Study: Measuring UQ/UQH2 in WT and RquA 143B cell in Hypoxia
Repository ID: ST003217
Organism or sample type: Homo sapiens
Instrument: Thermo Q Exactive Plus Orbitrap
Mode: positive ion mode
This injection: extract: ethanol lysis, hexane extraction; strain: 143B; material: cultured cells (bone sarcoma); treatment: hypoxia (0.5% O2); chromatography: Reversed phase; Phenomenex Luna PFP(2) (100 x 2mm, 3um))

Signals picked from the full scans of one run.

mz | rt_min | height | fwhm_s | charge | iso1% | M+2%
835.613 | 0.66 | 1.1e5 | 7 | - | - | -
863.668 | 0.66 | 8.9e4 | 1 | - | - | -
785.077 | 0.66 | 5.6e4 | 5 | - | - | -
833.584 | 0.66 | 5.0e4 | 2 | - | - | -
862.650 | 0.66 | 1.6e5 | 8 | - | - | -
828.688 | 0.66 | 1.1e5 | 2 | - | - | -
746.326 | 0.66 | 7.3e4 | 5 | - | - | -
604.539 | 0.66 | 7.2e4 | 7 | - | - | -
889.541 | 0.66 | 5.7e4 | 3 | - | - | -
760.137 | 0.66 | 4.8e4 | 2 | - | - | -
865.656 | 0.67 | 8.9e4 | 6 | - | - | -
805.558 | 0.67 | 7.1e4 | 4 | - | - | -
702.541 | 0.67 | 6.5e4 | 7 | - | - | -
876.545 | 0.67 | 6.4e4 | 1 | - | - | -
845.682 | 0.67 | 6.1e4 | 6 | - | - | -
734.301 | 0.67 | 4.7e4 | 1 | - | - | -
841.701 | 0.67 | 5.8e4 | 6 | - | - | -
868.674 | 0.67 | 5.7e4 | 6 | - | - | -
885.546 | 0.67 | 4.2e4 | 2 | - | - | -
789.053 | 0.67 | 6.8e4 | 4 | - | - | -
872.543 | 0.67 | 4.8e4 | 6 | - | - | -
849.666 | 0.67 | 4.4e4 | 1 | - | - | -
616.637 | 0.68 | 7.0e4 | 2 | - | - | -
775.037 | 0.68 | 5.0e4 | 4 | - | - | -
906.595 | 0.68 | 4.2e4 | 1 | - | - | -
631.624 | 0.68 | 5.3e4 | 4 | - | - | -
909.554 | 0.68 | 4.3e4 | 2 | - | - | -
783.054 | 0.68 | 4.2e4 | 1 | - | - | -
633.639 | 0.68 | 4.2e4 | 4 | - | - | -
863.669 | 0.68 | 8.2e4 | 3 | - | - | -
831.563 | 0.68 | 7.1e4 | 13 | - | - | -
680.497 | 0.68 | 6.2e4 | 5 | - | - | -
717.559 | 0.68 | 7.5e4 | 4 | - | - | -
867.666 | 0.68 | 6.6e4 | 8 | - | - | -
846.526 | 0.68 | 6.2e4 | 5 | - | - | -
892.678 | 0.68 | 5.6e4 | 9 | - | - | -
878.517 | 0.68 | 4.0e4 | 2 | - | - | -
803.537 | 0.68 | 3.9e4 | 1 | - | - | -
788.052 | 0.69 | 1.3e5 | 10 | - | - | -
827.683 | 0.69 | 8.0e4 | 7 | - | - | -
850.493 | 0.69 | 7.5e4 | 2 | - | - | -
786.111 | 0.69 | 5.1e4 | 3 | - | - | -
780.056 | 0.69 | 1.3e5 | 6 | - | - | -
801.049 | 0.69 | 1.3e5 | 6 | - | - | -
870.547 | 0.69 | 9.5e4 | 4 | - | - | -
690.538 | 0.69 | 8.3e4 | 5 | - | - | -
863.647 | 0.69 | 6.6e4 | 3 | - | - | -
760.055 | 0.69 | 6.2e4 | 1 | - | - | -
708.558 | 0.69 | 6.2e4 | 6 | - | - | -
843.695 | 0.69 | 6.0e4 | 3 | - | - | -
652.541 | 0.69 | 5.8e4 | 5 | - | - | -
814.070 | 0.69 | 4.6e4 | 2 | - | - | -
877.529 | 0.69 | 4.5e4 | 5 | - | - | -
766.068 | 0.69 | 3.8e4 | 1 | - | - | -
851.679 | 0.69 | 1.1e5 | 7 | - | - | -
851.500 | 0.69 | 5.4e4 | 2 | - | - | -
845.525 | 0.69 | 7.6e4 | 1 | - | - | -
852.499 | 0.69 | 5.0e4 | 4 | - | - | -
787.003 | 0.69 | 4.0e4 | 1 | - | - | -
845.540 | 0.70 | 8.7e4 | 4 | - | - | -
880.595 | 0.70 | 4.4e4 | 2 | - | - | -
768.047 | 0.70 | 3.7e4 | 4 | - | - | -
604.530 | 0.70 | 7.9e4 | 1 | - | - | -
849.660 | 0.70 | 5.6e4 | 3 | - | - | -
833.589 | 0.70 | 3.8e4 | 1 | - | - | -
886.518 | 0.70 | 1.4e5 | 11 | - | - | -
829.690 | 0.70 | 8.5e4 | 8 | - | - | -
844.683 | 0.70 | 8.2e4 | 6 | - | - | -
781.048 | 0.70 | 8.1e4 | 4 | - | - | -
848.675 | 0.70 | 7.9e4 | 0 | - | - | -
870.564 | 0.70 | 7.9e4 | 1 | - | - | -
871.551 | 0.70 | 5.2e4 | 5 | - | - | -
600.610 | 0.70 | 3.9e4 | 4 | - | - | -
840.668 | 0.70 | 9.2e4 | 4 | - | - | -
746.387 | 0.70 | 5.7e4 | 5 | - | - | -
790.049 | 0.70 | 3.7e4 | 1 | - | - | -
779.555 | 0.71 | 1.7e5 | 7 | - | - | -
887.550 | 0.71 | 1.5e5 | 3 | - | - | -
806.071 | 0.71 | 5.8e4 | 7 | - | - | -
760.060 | 0.71 | 5.1e4 | 5 | - | - | -
814.063 | 0.71 | 4.7e4 | 2 | - | - | -
787.070 | 0.72 | 4.5e4 | 2 | - | - | -
871.699 | 0.72 | 4.5e4 | 5 | - | - | -
848.673 | 0.72 | 9.2e4 | 1 | - | - | -
870.551 | 0.72 | 7.1e4 | 2 | - | - | -
694.562 | 0.72 | 6.7e4 | 3 | - | - | -
774.056 | 0.72 | 4.8e4 | 2 | - | - | -
734.301 | 0.72 | 4.3e4 | 1 | - | - | -
817.697 | 0.72 | 1.5e5 | 2 | - | - | -
765.592 | 0.72 | 8.2e4 | 2 | - | - | -
777.549 | 0.73 | 1.3e5 | 2 | - | - | -
828.691 | 0.73 | 9.3e4 | 4 | - | - | -
928.504 | 0.73 | 5.7e4 | 1 | - | - | -
880.587 | 0.73 | 4.3e4 | 1 | - | - | -
831.567 | 0.73 | 5.9e4 | 4 | - | - | -
760.136 | 0.73 | 4.5e4 | 2 | - | - | -
912.521 | 0.73 | 4.4e4 | 1 | - | - | -
775.039 | 0.73 | 4.1e4 | 2 | - | - | -
826.661 | 0.73 | 8.2e4 | 2 | - | - | -
781.058 | 0.73 | 5.2e4 | 2 | - | - | -
866.518 | 0.73 | 3.8e4 | 1 | - | - | -
929.499 | 0.74 | 5.7e4 | 1 | - | - | -
753.538 | 0.74 | 1.2e5 | 2 | - | - | -
840.540 | 0.74 | 1.1e5 | 1 | - | - | -
846.644 | 0.74 | 9.6e4 | 1 | - | - | -
912.537 | 0.74 | 4.6e4 | 1 | - | - | -
916.534 | 0.74 | 3.9e4 | 1 | - | - | -
842.517 | 0.74 | 3.7e4 | 1 | - | - | -
825.659 | 0.75 | 1.0e5 | 2 | - | - | -
700.508 | 0.75 | 9.2e4 | 0 | - | - | -
715.542 | 0.75 | 8.4e4 | 4 | - | - | -
772.075 | 0.75 | 8.2e4 | 14 | - | - | -
928.491 | 0.75 | 7.5e4 | 2 | - | - | -
865.651 | 0.75 | 7.1e4 | 2 | - | - | -
802.080 | 0.75 | 6.5e4 | 1 | - | - | -
996.482 | 0.75 | 5.7e4 | 1 | 1 | 75 | -
868.540 | 0.75 | 4.9e4 | 3 | - | - | -
929.512 | 0.75 | 4.7e4 | 3 | - | - | -
815.540 | 0.75 | 1.7e5 | 3 | - | - | -
809.081 | 0.75 | 1.6e5 | 3 | 1 | 64 | -
770.059 | 0.75 | 1.2e5 | 3 | - | - | -
856.584 | 0.75 | 1.1e5 | 22 | 1 | 60 | -
908.520 | 0.75 | 1.0e5 | 3 | - | - | -
785.083 | 0.75 | 8.3e4 | 5 | - | - | -
886.532 | 0.75 | 6.2e4 | 1 | - | - | -
866.535 | 0.75 | 5.3e4 | 2 | - | - | -
782.082 | 0.75 | 5.0e4 | 4 | - | - | -
860.605 | 0.75 | 1.2e5 | 1 | 1 | 45 | -
885.547 | 0.75 | 1.0e5 | 3 | - | - | -
841.548 | 0.75 | 5.3e4 | 1 | - | - | -
798.088 | 0.75 | 4.9e4 | 3 | - | - | -
769.064 | 0.75 | 4.8e4 | 3 | - | - | -
954.509 | 0.75 | 4.5e4 | 1 | - | - | -
872.657 | 0.75 | 3.9e4 | 2 | - | - | -
776.078 | 0.75 | 1.7e5 | 3 | 1 | 39 | -
879.578 | 0.75 | 1.5e5 | 3 | - | - | -
828.546 | 0.75 | 8.9e4 | 2 | - | - | -
817.062 | 0.75 | 5.0e4 | 3 | - | - | -
789.080 | 0.75 | 1.4e5 | 4 | - | - | -
905.538 | 0.75 | 1.1e5 | 2 | - | - | -
846.650 | 0.75 | 8.9e4 | 3 | - | - | -
900.567 | 0.75 | 6.6e4 | 3 | 1 | 66 | 93
854.567 | 0.75 | 4.6e4 | 3 | - | - | -
948.508 | 0.75 | 4.5e4 | 1 | - | - | -
808.080 | 0.75 | 4.3e4 | 3 | - | - | -
821.080 | 0.75 | 3.9e4 | 1 | - | - | -
626.846 | 0.76 | 1.2e5 | 2 | - | - | -
829.558 | 0.76 | 8.8e4 | 3 | 2 | 61 | -
885.049 | 0.76 | 6.1e4 | 2 | - | - | -
843.572 | 0.76 | 5.6e4 | 1 | - | - | -
888.514 | 0.76 | 4.3e4 | 2 | - | - | -
837.679 | 0.76 | 1.2e5 | 1 | - | - | -
932.543 | 0.76 | 1.0e5 | 1 | 1 | 47 | -
973.522 | 0.76 | 7.5e4 | 2 | - | - | -
782.270 | 0.76 | 7.5e4 | 2 | - | - | -
799.644 | 0.76 | 7.3e4 | 2 | - | - | -
610.915 | 0.76 | 6.6e4 | 2 | - | - | -
867.542 | 0.76 | 5.3e4 | 2 | - | - | -
952.546 | 0.76 | 4.8e4 | 2 | - | - | -
714.822 | 0.76 | 4.3e4 | 2 | - | - | -
953.034 | 0.76 | 3.9e4 | 1 | - | - | -
628.858 | 0.76 | 1.5e5 | 2 | 1 | 21 | -
780.799 | 0.76 | 1.4e5 | 2 | - | - | -
972.531 | 0.76 | 1.3e5 | 2 | - | - | -
764.829 | 0.76 | 8.1e4 | 2 | 1 | 41 | -
984.768 | 0.76 | 8.0e4 | 1 | - | - | -
668.869 | 0.76 | 7.8e4 | 1 | - | - | -
898.798 | 0.76 | 6.2e4 | 1 | - | - | -
880.511 | 0.76 | 6.2e4 | 1 | - | - | -
919.037 | 0.76 | 6.1e4 | 2 | - | - | -
804.844 | 0.76 | 5.8e4 | 1 | - | - | -
966.784 | 0.76 | 5.4e4 | 1 | - | - | -
932.050 | 0.76 | 5.4e4 | 2 | - | - | -
965.538 | 0.76 | 5.2e4 | 2 | - | - | -
723.494 | 0.76 | 5.0e4 | 3 | - | - | -
940.816 | 0.76 | 4.4e4 | 1 | - | - | -
651.865 | 0.76 | 4.1e4 | 2 | - | - | -
714.537 | 0.76 | 1.7e5 | 4 | - | - | -
753.527 | 0.76 | 1.5e5 | 1 | - | - | -
896.801 | 0.76 | 1.4e5 | 2 | - | - | -
848.787 | 0.76 | 1.3e5 | 1 | - | - | -
916.788 | 0.76 | 1.3e5 | 2 | - | - | -
964.785 | 0.76 | 1.2e5 | 2 | - | - | -
884.556 | 0.76 | 8.9e4 | 2 | - | - | -
842.609 | 0.76 | 8.7e4 | 1 | - | - | -
832.822 | 0.76 | 8.0e4 | 1 | 1 | 50 | -
960.513 | 0.76 | 8.0e4 | 3 | - | - | -
940.826 | 0.76 | 7.3e4 | 1 | - | - | -
872.821 | 0.76 | 7.1e4 | 1 | - | - | -
782.329 | 0.76 | 6.6e4 | 2 | - | - | -
736.856 | 0.76 | 6.6e4 | 1 | - | - | -
830.811 | 0.76 | 5.9e4 | 1 | - | - | -
898.052 | 0.76 | 5.8e4 | 2 | 2 | 104 | -
678.902 | 0.76 | 5.8e4 | 2 | - | - | -
746.889 | 0.76 | 5.5e4 | 2 | - | - | -
958.522 | 0.76 | 5.1e4 | 2 | - | - | -
803.093 | 0.76 | 4.7e4 | 3 | - | - | -
968.793 | 0.76 | 4.6e4 | 2 | - | - | -
913.187 | 0.76 | 4.1e4 | 1 | - | - | -
833.581 | 0.76 | 1.7e5 | 4 | - | - | -
